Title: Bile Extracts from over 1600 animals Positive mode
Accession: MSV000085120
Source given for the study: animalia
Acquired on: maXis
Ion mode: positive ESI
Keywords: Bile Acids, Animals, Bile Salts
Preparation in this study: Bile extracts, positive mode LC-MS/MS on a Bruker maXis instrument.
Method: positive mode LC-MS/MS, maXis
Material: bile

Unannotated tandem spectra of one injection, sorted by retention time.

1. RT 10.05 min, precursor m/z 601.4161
Ion m/z | 109.0989 | 123.1139 | 135.0021 | 147.1194 | 158.9618 | 200.9498 | 226.9502 | 229.2077 | 233.0742 | 234.0802 | 258.2313 | 270.9773 | 369.3337 | 598.5446 | 599.5175 | 601.4185
INTENSITY | 4 | 3 | 8 | 7 | 5 | 14 | 8 | 4 | 100 | 11 | 4 | 5 | 6 | 5 | 7 | 24

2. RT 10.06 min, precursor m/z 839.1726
Ion m/z | 200.9452 | 216.9220 | 223.0616 | 226.9473 | 294.9329 | 298.0198 | 299.0544 | 333.0015 | 355.0673 | 356.0719 | 357.0776 | 358.0716 | 359.0223 | 360.0192 | 362.8975 | 362.9299 | 373.0961 | 429.0852 | 430.9121 | 432.1006 | 588.5428 | 839.1716
INTENSITY | 5 | 5 | 12 | 75 | 13 | 5 | 7 | 5 | 8 | 5 | 9 | 8 | 5 | 6 | 8 | 17 | 5 | 8 | 15 | 5 | 5 | 100

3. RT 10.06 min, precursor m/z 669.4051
Ion m/z | 95.0895 | 135.0007 | 158.9633 | 161.1268 | 200.9576 | 226.9489 | 228.0437 | 233.0267 | 233.0729 | 234.0712 | 270.9748 | 311.2931 | 312.2928 | 369.3441 | 601.4219 | 602.4191 | 603.3718 | 603.4199 | 603.4877 | 666.5778 | 667.4804 | 667.5509
INTENSITY | 8 | 9 | 18 | 11 | 10 | 49 | 7 | 12 | 100 | 12 | 9 | 15 | 7 | 16 | 63 | 24 | 8 | 9 | 21 | 10 | 9 | 46

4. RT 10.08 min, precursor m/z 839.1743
Ion m/z | 216.9150 | 223.0633 | 225.0492 | 226.9516 | 227.9515 | 285.0078 | 299.0542 | 300.0663 | 301.0575 | 355.0681 | 356.0688 | 357.0638 | 358.0637 | 360.0249 | 361.0290 | 362.9182 | 371.0888 | 372.0909 | 373.0887 | 430.0789 | 430.9096 | 839.1770
INTENSITY | 2 | 5 | 3 | 29 | 2 | 2 | 4 | 2 | 3 | 4 | 5 | 7 | 4 | 2 | 2 | 5 | 3 | 2 | 2 | 2 | 5 | 100

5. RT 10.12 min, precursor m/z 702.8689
Ion m/z | 158.9208 | 158.9651 | 184.0728 | 216.9247 | 226.9496 | 227.9373 | 228.9586 | 294.9027 | 342.2472 | 359.0161 | 362.9301 | 430.9204 | 632.5532 | 633.5546 | 635.5537 | 700.5698
INTENSITY | 3 | 28 | 42 | 7 | 100 | 3 | 4 | 4 | 3 | 3 | 13 | 4 | 11 | 7 | 4 | 5

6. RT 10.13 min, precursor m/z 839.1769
Ion m/z | 158.9604 | 216.9170 | 223.0618 | 224.0680 | 225.0452 | 226.9503 | 227.9550 | 286.0125 | 294.9276 | 299.0565 | 355.0600 | 356.0720 | 357.0674 | 359.0199 | 360.0301 | 361.0345 | 362.9299 | 369.3533 | 373.0865 | 430.9117 | 602.5417 | 839.1765
INTENSITY | 5 | 3 | 5 | 3 | 3 | 27 | 2 | 2 | 3 | 4 | 4 | 4 | 5 | 2 | 2 | 4 | 10 | 2 | 2 | 8 | 2 | 100

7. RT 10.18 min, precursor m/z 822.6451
Ion m/z | 158.9648 | 184.0674 | 189.0084 | 200.9578 | 216.9155 | 218.9027 | 218.9228 | 226.9508 | 230.9740 | 243.9435 | 248.8806 | 270.9913 | 336.9114 | 531.3730 | 542.1990 | 555.4854 | 641.5138 | 684.6023 | 685.4259 | 765.4941 | 821.0467 | 822.6519
INTENSITY | 11 | 6 | 5 | 6 | 11 | 5 | 9 | 21 | 4 | 6 | 4 | 7 | 5 | 5 | 4 | 4 | 6 | 4 | 7 | 6 | 4 | 100

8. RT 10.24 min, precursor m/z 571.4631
Ion m/z | 95.0898 | 135.0007 | 137.1332 | 158.9579 | 173.1316 | 184.1358 | 193.1893 | 226.9472 | 227.9482 | 234.9266 | 243.2009 | 284.2908 | 285.2864 | 289.2062 | 293.2530 | 315.2258 | 316.2354 | 317.2435 | 318.2570 | 569.4880 | 569.5497 | 569.5803
INTENSITY | 7 | 8 | 7 | 6 | 11 | 5 | 5 | 7 | 12 | 6 | 8 | 7 | 8 | 7 | 7 | 100 | 16 | 6 | 7 | 6 | 6 | 9

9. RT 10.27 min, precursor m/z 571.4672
Ion m/z | 95.0756 | 95.0892 | 148.0131 | 158.9640 | 162.0499 | 176.0275 | 177.1652 | 199.9854 | 200.9604 | 234.9263 | 255.1302 | 261.2119 | 266.2817 | 279.2289 | 283.2450 | 315.1718 | 315.2294 | 316.2322 | 550.5343 | 568.5759 | 569.5712 | 571.4589
INTENSITY | 7 | 13 | 6 | 9 | 5 | 5 | 10 | 6 | 9 | 9 | 6 | 6 | 7 | 6 | 6 | 11 | 100 | 25 | 8 | 9 | 8 | 14

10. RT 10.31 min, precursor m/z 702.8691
Ion m/z | 158.9257 | 158.9608 | 176.0594 | 184.0401 | 184.0719 | 185.0760 | 226.8919 | 226.9530 | 227.9595 | 228.9408 | 244.9717 | 294.9307 | 362.9235 | 421.2277 | 632.5599 | 699.0637 | 700.5916 | 701.1772
INTENSITY | 3 | 36 | 5 | 5 | 42 | 3 | 5 | 100 | 5 | 4 | 3 | 7 | 11 | 4 | 4 | 5 | 3 | 4

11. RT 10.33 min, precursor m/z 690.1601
Ion m/z | 158.9656 | 167.0611 | 216.9232 | 225.0374 | 226.0410 | 226.9517 | 239.0937 | 240.0948 | 241.0890 | 356.0592 | 358.0662 | 359.0276 | 360.0211 | 360.9865 | 361.0295 | 362.0256 | 430.0968 | 431.0900 | 433.0755 | 618.4957 | 619.5227 | 690.1569
INTENSITY | 6 | 11 | 14 | 9 | 9 | 21 | 14 | 12 | 7 | 7 | 6 | 11 | 14 | 10 | 17 | 8 | 8 | 11 | 6 | 9 | 12 | 100

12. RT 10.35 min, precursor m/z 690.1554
Ion m/z | 158.9624 | 167.0519 | 216.9202 | 225.0442 | 226.9503 | 227.0417 | 239.0880 | 240.0977 | 301.0502 | 358.0709 | 359.0229 | 361.0229 | 362.0214 | 363.0128 | 431.0827 | 432.0701 | 618.5040 | 619.5153 | 686.4348 | 687.4468 | 687.5505 | 690.1600
INTENSITY | 11 | 12 | 16 | 9 | 22 | 10 | 11 | 12 | 11 | 9 | 14 | 23 | 17 | 11 | 16 | 8 | 17 | 9 | 9 | 9 | 9 | 100

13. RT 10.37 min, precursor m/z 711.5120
Ion m/z | 134.9852 | 135.0018 | 200.9402 | 200.9610 | 216.9276 | 226.9493 | 236.9084 | 244.9811 | 302.9218 | 310.1245 | 404.2726 | 643.3638 | 643.5267 | 644.5300 | 645.4742 | 645.5325 | 709.5527
INTENSITY | 5 | 6 | 7 | 5 | 6 | 9 | 4 | 6 | 4 | 5 | 4 | 4 | 100 | 57 | 5 | 11 | 4

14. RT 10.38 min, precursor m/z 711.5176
Ion m/z | 153.1453 | 156.9868 | 158.9566 | 176.0569 | 200.9542 | 216.9216 | 226.9527 | 241.0759 | 300.0968 | 327.2285 | 374.9228 | 401.2594 | 643.5194 | 644.3616 | 644.4683 | 644.5247 | 645.4822 | 645.5270 | 646.4992
INTENSITY | 4 | 4 | 4 | 4 | 6 | 7 | 13 | 4 | 4 | 8 | 4 | 8 | 100 | 5 | 16 | 59 | 7 | 13 | 4

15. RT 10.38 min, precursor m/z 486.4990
Ion m/z | 158.9619 | 213.0099 | 216.9291 | 281.0034 | 421.2203 | 484.4742 | 486.4994
INTENSITY | 5 | 2 | 2 | 2 | 3 | 2 | 100

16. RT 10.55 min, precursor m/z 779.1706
Ion m/z | 167.0516 | 181.0733 | 200.9475 | 216.9225 | 226.9488 | 237.0377 | 237.0774 | 238.0758 | 239.0761 | 270.9809 | 296.1034 | 299.0613 | 301.0646 | 312.0369 | 361.0282 | 504.0995 | 642.5594 | 643.5247 | 644.5098 | 644.5372 | 645.5185 | 779.1743
INTENSITY | 9 | 7 | 10 | 6 | 29 | 7 | 34 | 21 | 16 | 7 | 12 | 7 | 11 | 10 | 6 | 9 | 8 | 100 | 21 | 19 | 8 | 94

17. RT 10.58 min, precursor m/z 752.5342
Ion m/z | 134.9998 | 216.9200 | 226.9200 | 616.4189 | 616.4717 | 616.5576 | 617.5576 | 618.5663
INTENSITY | 5 | 6 | 4 | 4 | 14 | 100 | 42 | 8

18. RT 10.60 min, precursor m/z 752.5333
Ion m/z | 226.9512 | 616.4213 | 616.5563 | 617.5657 | 618.5262 | 618.5697
INTENSITY | 3 | 8 | 100 | 60 | 8 | 10

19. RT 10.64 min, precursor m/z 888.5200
Ion m/z | 158.9644 | 226.8965 | 226.9499 | 227.9576 | 294.9395 | 616.5528 | 617.5750 | 820.6605
INTENSITY | 45 | 3 | 100 | 7 | 9 | 13 | 7 | 6

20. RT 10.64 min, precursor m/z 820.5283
Ion m/z | 158.9204 | 158.9642 | 226.9498 | 227.9550 | 264.7923 | 366.9707 | 421.2296 | 588.9791 | 616.5575 | 617.5582 | 618.5591 | 618.5996 | 685.4072 | 783.5807
INTENSITY | 5 | 95 | 100 | 7 | 4 | 4 | 5 | 4 | 41 | 19 | 4 | 6 | 4 | 4

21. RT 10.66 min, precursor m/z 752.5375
Ion m/z | 200.9513 | 616.4265 | 616.5609 | 617.5612 | 618.5637 | 709.3824 | 710.3815 | 711.3783 | 712.3942 | 713.3950 | 750.3890
INTENSITY | 3 | 4 | 100 | 42 | 6 | 62 | 43 | 30 | 14 | 5 | 3

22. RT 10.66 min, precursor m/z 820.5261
Ion m/z | 158.9622 | 226.9084 | 226.9514 | 237.0060 | 270.9765 | 369.9925 | 421.2376 | 612.4647 | 616.5643 | 617.5234 | 617.5688 | 618.5730 | 669.6000 | 685.4320
INTENSITY | 100 | 9 | 88 | 4 | 4 | 4 | 7 | 4 | 39 | 7 | 13 | 6 | 6 | 4

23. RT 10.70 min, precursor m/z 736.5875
Ion m/z | 158.9656 | 226.9490 | 227.9578 | 317.2319 | 351.2532 | 668.5963 | 669.4291 | 669.6020 | 670.5965 | 733.5539 | 734.5446
INTENSITY | 3 | 15 | 3 | 5 | 7 | 100 | 3 | 44 | 14 | 4 | 4

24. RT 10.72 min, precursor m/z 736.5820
Ion m/z | 135.0045 | 226.9544 | 270.9716 | 317.2366 | 351.2436 | 599.5041 | 668.4370 | 668.5930 | 669.4919 | 669.6014 | 670.5402 | 670.5997 | 733.5529
INTENSITY | 3 | 7 | 4 | 7 | 7 | 3 | 5 | 100 | 7 | 41 | 4 | 11 | 13

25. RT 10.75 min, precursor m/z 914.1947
Ion m/z | 158.9346 | 158.9618 | 223.0582 | 226.9506 | 294.9383 | 299.0680 | 300.0644 | 301.0605 | 355.0650 | 356.0711 | 357.0652 | 358.0776 | 359.0251 | 361.0210 | 372.1024 | 373.0885 | 430.0729 | 445.1285 | 642.5395 | 642.5766 | 910.7374 | 914.2004
INTENSITY | 3 | 11 | 4 | 53 | 3 | 4 | 4 | 6 | 4 | 8 | 7 | 3 | 8 | 7 | 4 | 4 | 5 | 3 | 4 | 7 | 4 | 100

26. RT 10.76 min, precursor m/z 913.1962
Ion m/z | 158.9641 | 167.0581 | 223.0640 | 225.0430 | 226.9521 | 285.0195 | 299.0595 | 355.0555 | 355.0833 | 356.0756 | 357.0663 | 358.0682 | 359.0284 | 359.0654 | 360.0316 | 371.0519 | 372.0896 | 373.0890 | 375.0648 | 429.0735 | 642.5731 | 913.2032
INTENSITY | 13 | 5 | 9 | 4 | 31 | 6 | 9 | 9 | 8 | 11 | 11 | 5 | 12 | 5 | 4 | 4 | 3 | 6 | 3 | 5 | 7 | 100

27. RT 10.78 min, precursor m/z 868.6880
Ion m/z | 146.9647 | 158.9626 | 200.9526 | 216.9216 | 226.9504 | 227.9508 | 258.9601 | 281.0013 | 294.9487 | 324.8806 | 341.9708 | 447.4616 | 555.3693 | 597.5344 | 632.4813 | 668.5893 | 733.5705 | 734.5494 | 868.6886
INTENSITY | 3 | 11 | 3 | 3 | 34 | 4 | 2 | 3 | 3 | 6 | 3 | 3 | 2 | 2 | 3 | 4 | 6 | 4 | 100

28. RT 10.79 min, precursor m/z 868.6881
Ion m/z | 135.0024 | 158.9620 | 182.1624 | 226.9544 | 258.9173 | 312.0066 | 327.2130 | 362.9363 | 392.8717 | 437.9753 | 643.6115 | 668.6229 | 733.5899 | 734.5717 | 735.5789 | 868.6901
INTENSITY | 2 | 16 | 2 | 25 | 2 | 2 | 3 | 5 | 3 | 2 | 3 | 3 | 6 | 3 | 2 | 100

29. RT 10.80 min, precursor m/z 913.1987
Ion m/z | 158.9645 | 218.9231 | 223.0658 | 225.0365 | 226.9513 | 270.9692 | 294.9366 | 299.0386 | 299.0640 | 303.0187 | 355.0647 | 356.0738 | 357.0477 | 358.0711 | 359.0016 | 359.0250 | 361.0156 | 362.9282 | 373.0896 | 431.0889 | 642.5734 | 913.1970
INTENSITY | 15 | 5 | 5 | 7 | 59 | 5 | 10 | 5 | 6 | 5 | 16 | 11 | 11 | 5 | 6 | 10 | 6 | 6 | 7 | 6 | 11 | 100

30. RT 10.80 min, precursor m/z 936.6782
Ion m/z | 138.1036 | 158.9634 | 226.9169 | 226.9521 | 270.9622 | 294.9349 | 317.2326 | 326.9843 | 362.9182 | 389.0894 | 460.8562 | 493.0550 | 519.3283 | 524.3280 | 668.4797 | 668.5903 | 868.5297 | 868.6842 | 869.5609 | 869.6925 | 870.5427 | 870.6929
INTENSITY | 6 | 15 | 7 | 82 | 6 | 7 | 8 | 7 | 7 | 6 | 7 | 8 | 5 | 6 | 6 | 8 | 7 | 100 | 10 | 67 | 6 | 15
